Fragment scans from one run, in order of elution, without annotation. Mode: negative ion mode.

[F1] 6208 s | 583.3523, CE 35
312.937|9;
327.698|9;
329.353|13;
343.169|17;
345.244|14;
350.359|11;
357.342|9;
371.092|8;
387.426|9;
393.287|22;
397.317|8;
422.090|7;
429.334|13;
435.276|10;
491.391|15;
494.388|19;
496.404|8;
497.788|10;
499.220|7;
503.680|44;
508.399|13;
521.607|62;
527.330|41;
531.281|8;
536.828|14;
539.370|32;
540.380|8;
541.701|26;
547.400|59;
549.609|8;
555.387|12;
556.385|9;
565.251|100;
565.959|42;
566.571|8;
567.588|50

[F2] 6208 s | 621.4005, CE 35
178.910|33;
224.844|16;
290.201|11;
299.261|26;
320.375|39;
322.064|13;
372.217|13;
384.468|21;
396.808|21;
398.413|10;
415.678|12;
417.252|33;
450.353|10;
463.331|29;
468.490|23;
487.493|31;
502.228|10;
534.518|25;
538.094|16;
545.904|13;
546.570|15;
547.756|12;
548.611|14;
559.688|22;
560.497|20;
561.605|35;
563.771|36;
567.695|17;
576.415|19;
577.423|32;
578.445|100;
579.410|18;
594.902|12;
603.693|59;
604.797|53;
607.580|20

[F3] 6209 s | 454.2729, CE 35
236.157|4;
251.173|11;
252.128|2;
301.216|69;
302.223|18;
381.375|3;
407.407|63;
408.338|100;
421.360|3;
435.370|12;
436.334|9

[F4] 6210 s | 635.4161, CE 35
210.019|6;
284.138|7;
295.091|15;
312.961|10;
336.342|20;
339.812|5;
343.401|5;
377.378|7;
379.167|5;
385.420|4;
397.943|7;
417.106|6;
442.935|16;
445.481|8;
516.578|5;
533.439|6;
538.505|15;
544.588|6;
545.997|8;
548.403|5;
552.360|5;
556.460|6;
561.999|10;
573.811|5;
574.938|17;
576.450|6;
578.593|12;
580.620|4;
592.298|70;
593.289|23;
598.400|53;
600.512|100;
604.161|5;
610.084|4;
618.315|53;
621.788|8

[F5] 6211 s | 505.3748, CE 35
391.313|3;
449.444|2;
459.444|100;
461.496|9;
463.472|3;
476.496|2;
487.385|6;
488.654|4;
489.730|4

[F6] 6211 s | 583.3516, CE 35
267.150|26;
306.943|17;
329.383|30;
343.082|14;
348.407|32;
353.343|27;
358.172|30;
367.402|22;
369.421|33;
371.135|15;
387.420|18;
393.432|90;
394.834|19;
399.408|31;
414.458|34;
415.373|24;
439.399|15;
443.344|18;
448.375|72;
459.354|21;
461.250|18;
466.430|15;
495.460|23;
502.483|25;
515.610|26;
527.365|26;
529.452|58;
537.019|59;
539.534|58;
540.527|45;
547.585|68;
555.198|19;
564.901|16;
565.519|100;
567.141|29;
581.302|47

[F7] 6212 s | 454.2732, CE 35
251.187|3;
301.191|20;
302.272|12;
408.377|100;
435.430|6;
436.331|3

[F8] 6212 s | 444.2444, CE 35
192.940|15;
195.101|10;
224.130|10;
251.093|8;
275.346|17;
277.281|20;
290.920|9;
305.154|15;
340.810|12;
344.036|43;
355.885|13;
357.136|18;
363.171|8;
371.374|55;
373.201|22;
382.003|18;
385.261|10;
387.411|100;
388.306|33;
389.465|49;
400.432|35;
403.146|8;
407.237|23;
408.460|55;
409.384|7;
410.282|7;
411.265|8;
413.703|13;
425.482|62;
426.337|21;
427.803|9;
429.257|13;
437.505|21;
438.314|11;
439.373|36;
440.476|7

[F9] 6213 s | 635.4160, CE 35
270.190|7;
374.381|10;
411.378|21;
430.518|10;
453.202|5;
454.348|6;
470.572|5;
481.686|15;
496.482|20;
507.944|28;
518.599|6;
519.565|5;
525.398|19;
532.502|8;
547.178|9;
549.391|9;
550.439|11;
559.719|11;
561.028|14;
568.304|15;
573.603|17;
574.763|7;
580.503|7;
582.458|8;
590.365|29;
592.572|36;
598.437|77;
599.363|22;
600.479|100;
604.412|34;
605.558|15;
608.072|39;
609.129|7;
618.034|82;
618.757|13;
620.479|8

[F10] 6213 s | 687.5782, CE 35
282.326|2;
294.742|3;
403.129|2;
416.797|3;
581.181|10;
588.396|3;
604.126|4;
620.560|2;
625.238|4;
625.896|2;
628.416|4;
642.093|25;
642.762|100;
644.374|9;
645.102|4;
670.438|4

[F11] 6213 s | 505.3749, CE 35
393.408|3;
421.097|2;
441.697|3;
459.503|100;
461.264|9;
477.267|3;
487.490|6

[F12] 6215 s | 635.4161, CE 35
230.240|4;
245.292|4;
295.216|11;
299.080|4;
356.884|3;
384.169|10;
401.420|3;
406.792|8;
411.981|9;
433.200|3;
440.162|4;
453.353|11;
465.455|7;
537.296|4;
548.591|8;
549.408|30;
551.405|6;
553.403|5;
560.655|3;
563.499|9;
573.773|21;
575.637|4;
576.476|7;
579.519|10;
580.828|6;
587.498|4;
589.617|5;
590.613|11;
591.443|6;
596.498|10;
597.387|100;
599.360|85;
603.218|9;
613.399|5;
617.011|21;
617.829|32

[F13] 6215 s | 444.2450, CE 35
148.811|4;
183.141|3;
248.974|6;
274.920|5;
290.217|4;
291.229|21;
295.307|4;
305.817|6;
312.318|3;
315.326|6;
316.260|6;
326.334|5;
327.269|3;
332.357|8;
355.235|9;
357.264|7;
360.148|5;
371.353|7;
372.335|6;
381.465|11;
389.710|6;
398.390|12;
399.363|100;
400.354|41;
407.296|24;
408.339|58;
411.497|6;
413.503|12;
414.728|5;
415.437|7;
416.285|9;
423.208|8;
425.379|20;
426.141|11;
429.476|4;
438.657|9

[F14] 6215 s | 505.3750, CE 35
283.088|3;
441.235|2;
448.724|3;
451.384|3;
459.537|100;
461.437|9;
487.192|6;
488.275|5;
490.497|2

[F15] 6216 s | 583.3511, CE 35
249.259|19;
312.177|26;
323.128|17;
330.315|16;
343.957|14;
348.284|54;
361.267|16;
362.197|11;
381.844|17;
393.397|68;
395.366|14;
403.178|35;
437.925|11;
448.070|13;
448.791|16;
450.969|13;
455.289|11;
457.448|11;
471.377|16;
473.529|16;
475.753|20;
491.237|19;
493.390|34;
502.530|16;
505.195|14;
519.321|35;
522.808|20;
523.565|15;
529.338|56;
532.588|11;
537.655|10;
539.235|58;
547.365|100;
549.689|16;
565.477|53;
569.747|10

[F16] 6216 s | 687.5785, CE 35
405.831|4;
508.613|2;
572.270|4;
580.839|6;
604.272|6;
618.681|3;
632.662|3;
641.568|8;
642.779|100;
644.453|4;
646.220|2;
656.405|3;
666.421|2;
670.435|7;
671.507|3

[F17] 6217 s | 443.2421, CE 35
145.124|2;
177.105|6;
178.942|3;
191.054|2;
209.169|4;
231.029|8;
247.082|5;
291.305|6;
297.286|2;
299.323|3;
333.269|6;
339.358|4;
342.269|3;
351.336|3;
357.314|3;
361.261|2;
369.426|7;
371.132|6;
371.823|9;
373.415|5;
375.425|12;
380.259|2;
382.940|5;
384.332|7;
385.191|3;
387.404|22;
389.681|5;
397.447|3;
398.360|10;
407.287|100;
414.496|3;
416.323|6;
423.207|3;
424.336|6;
424.961|2;
439.245|3

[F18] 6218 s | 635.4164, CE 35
255.249|11;
353.429|5;
359.735|6;
394.836|3;
405.355|4;
409.843|4;
420.416|5;
435.746|11;
450.334|4;
455.278|4;
485.319|3;
487.232|6;
493.303|5;
507.550|7;
515.692|20;
537.126|7;
537.736|7;
543.447|4;
550.631|19;
552.527|9;
559.845|10;
562.769|5;
563.413|7;
573.511|16;
575.547|5;
581.422|9;
589.052|5;
589.702|15;
591.295|25;
593.519|8;
597.405|100;
599.326|85;
599.927|24;
603.702|14;
616.721|25;
617.436|41

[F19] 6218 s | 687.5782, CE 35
281.273|3;
641.719|100;
643.609|4;
669.543|5;
671.582|4

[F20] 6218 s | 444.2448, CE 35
231.153|4;
267.262|2;
274.259|4;
291.983|3;
305.344|7;
339.396|3;
347.374|4;
371.270|8;
372.296|5;
388.446|6;
389.294|3;
399.435|100;
400.383|53;
407.397|6;
425.356|4;
426.460|5;
427.333|3;
437.488|2;
438.431|2;
439.335|3

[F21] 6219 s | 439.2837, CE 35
175.146|22;
176.874|8;
232.273|5;
248.986|8;
270.158|4;
302.923|4;
314.373|7;
327.304|11;
334.994|6;
341.181|11;
343.226|10;
347.420|14;
357.399|6;
359.090|34;
365.154|5;
371.335|5;
380.320|6;
382.021|33;
382.654|5;
385.156|13;
387.238|10;
395.233|62;
396.388|31;
397.290|36;
403.456|6;
405.429|15;
407.331|6;
409.050|26;
409.985|11;
410.868|13;
413.447|59;
421.215|11;
422.684|48;
423.498|100;
435.105|4;
436.320|4

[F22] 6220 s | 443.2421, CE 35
214.926|3;
291.284|14;
313.104|2;
343.257|2;
353.233|3;
355.441|7;
369.392|2;
371.288|9;
378.807|4;
381.460|6;
387.464|14;
399.357|100;
407.395|34;
408.477|2;
415.298|3;
440.318|3

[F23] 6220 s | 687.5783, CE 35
281.277|3;
479.273|2;
641.688|100;
643.529|2

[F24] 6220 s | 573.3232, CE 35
519.435|100;
555.463|2

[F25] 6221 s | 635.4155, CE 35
274.010|5;
299.215|4;
323.195|4;
372.240|9;
379.144|5;
391.450|4;
431.403|8;
439.439|9;
453.362|6;
457.495|16;
463.459|8;
481.679|10;
490.758|12;
493.674|6;
505.362|7;
533.718|6;
538.735|5;
540.665|6;
547.510|11;
549.258|5;
550.933|13;
561.562|5;
565.793|7;
573.515|4;
585.303|8;
589.105|20;
590.032|7;
591.397|16;
592.622|10;
597.382|86;
599.253|100;
599.895|11;
603.436|13;
616.386|9;
617.515|25;
618.250|12

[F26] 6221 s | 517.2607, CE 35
220.216|3;
263.155|2;
288.964|2;
305.167|2;
365.330|2;
425.348|2;
429.342|3;
433.444|6;
445.396|3;
454.815|8;
461.494|4;
463.446|100;
473.384|23;
475.440|13;
485.708|2;
499.526|23;
501.533|17

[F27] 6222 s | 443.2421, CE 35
230.791|2;
277.149|2;
291.164|7;
293.158|2;
348.163|7;
371.381|11;
379.055|3;
381.021|5;
399.368|100;
407.344|28;
424.515|3;
425.715|9

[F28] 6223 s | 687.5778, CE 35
281.252|3;
641.694|100;
669.387|6

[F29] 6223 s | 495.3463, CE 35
295.281|3;
307.244|3;
313.119|4;
315.117|2;
370.146|3;
410.216|5;
423.653|5;
426.973|3;
431.105|100;
449.379|3;
451.512|24;
467.569|3;
476.709|20;
478.544|8;
479.438|8;
480.511|2;
481.360|4

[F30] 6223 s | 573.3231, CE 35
519.538|100;
555.414|3

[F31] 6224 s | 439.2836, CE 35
159.133|11;
175.133|11;
179.180|17;
201.095|8;
213.223|8;
229.231|10;
257.188|17;
259.167|15;
294.857|6;
297.184|7;
298.982|10;
325.048|6;
327.800|17;
338.377|8;
339.363|22;
340.684|20;
347.428|100;
351.113|14;
353.154|33;
355.409|16;
359.373|31;
369.189|44;
370.372|12;
379.351|47;
381.379|45;
382.702|12;
394.392|12;
395.208|39;
399.369|23;
405.274|33;
408.669|8;
410.860|6;
412.350|15;
423.335|94;
424.370|13;
436.969|21

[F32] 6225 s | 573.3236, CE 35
519.467|100;
529.591|3;
555.425|4

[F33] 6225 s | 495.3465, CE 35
240.979|4;
363.086|2;
367.323|4;
423.373|3;
431.013|100;
449.243|7;
451.406|18;
476.819|7;
477.466|33;
478.445|13;
479.279|4

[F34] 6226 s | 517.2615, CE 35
265.033|4;
351.411|2;
363.419|4;
433.222|3;
455.458|4;
457.397|4;
463.389|100;
466.471|2;
473.449|13;
475.248|10;
481.496|3;
498.391|7;
499.462|15;
501.369|11;
502.530|3;
515.253|3

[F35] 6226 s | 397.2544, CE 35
253.095|3;
279.220|7;
325.385|100;
335.335|6;
343.387|60;
353.321|9;
355.253|2;
369.339|5;
377.323|4;
379.362|18;
387.069|4

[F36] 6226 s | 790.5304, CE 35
296.956|9;
328.324|13;
356.127|9;
388.379|14;
458.357|19;
459.223|20;
465.693|12;
504.467|19;
518.578|20;
571.403|14;
575.227|17;
589.378|9;
593.669|10;
608.106|9;
633.660|12;
646.399|11;
674.693|13;
687.695|31;
688.609|9;
705.939|10;
709.379|14;
711.602|29;
716.758|16;
728.576|100;
734.484|21;
736.678|13;
744.123|21;
745.785|44;
753.558|13;
754.430|44;
771.101|16;
772.017|67;
773.612|14;
775.136|17;
776.923|25;
790.539|9

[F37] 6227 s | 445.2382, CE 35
192.854|2;
199.180|3;
214.939|5;
221.272|2;
239.075|2;
257.263|2;
291.264|7;
317.270|2;
328.342|3;
340.223|5;
352.068|3;
361.259|5;
377.689|3;
381.095|100;
382.208|8;
387.472|4;
390.087|8;
400.452|80;
401.433|19;
407.245|7;
408.475|25;
409.446|19;
412.260|2;
413.379|10;
416.337|3;
417.450|2;
426.295|9;
427.345|4;
439.156|2

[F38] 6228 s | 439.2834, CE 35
186.937|3;
209.104|2;
225.262|6;
243.306|5;
253.245|3;
267.103|2;
284.229|8;
298.034|4;
307.302|5;
309.706|5;
321.199|3;
325.300|5;
328.230|6;
338.277|4;
339.075|13;
341.169|9;
349.328|5;
357.001|3;
359.360|3;
368.671|8;
371.274|11;
376.682|4;
378.652|4;
379.311|4;
381.437|35;
384.947|3;
393.026|13;
394.145|9;
395.401|40;
396.195|2;
401.258|11;
403.470|18;
411.427|16;
412.144|19;
421.449|100;
423.366|3

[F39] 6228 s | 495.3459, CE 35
269.195|2;
367.306|2;
368.192|3;
431.060|100;
451.361|36;
456.073|3;
465.530|2;
476.399|8;
477.515|52;
478.581|3;
479.404|6;
480.332|7

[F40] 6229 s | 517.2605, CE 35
393.469|2;
455.219|2;
463.445|100;
471.319|4;
472.874|3;
480.775|5;
489.426|4;
490.522|5;
498.086|3;
499.274|35;
500.195|3;
501.350|16;
502.394|2

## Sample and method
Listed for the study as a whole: Petroselinum crispum, blank sample
Mass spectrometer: LTQ-FT (Thermo Fisher Scientific)
Sample: treatment: cultivation shelf grown, 34S labeled; organism: Petroselinum crispum; tissue: root; cultivar: Paramount
Title: LC-MS analysis of parsley
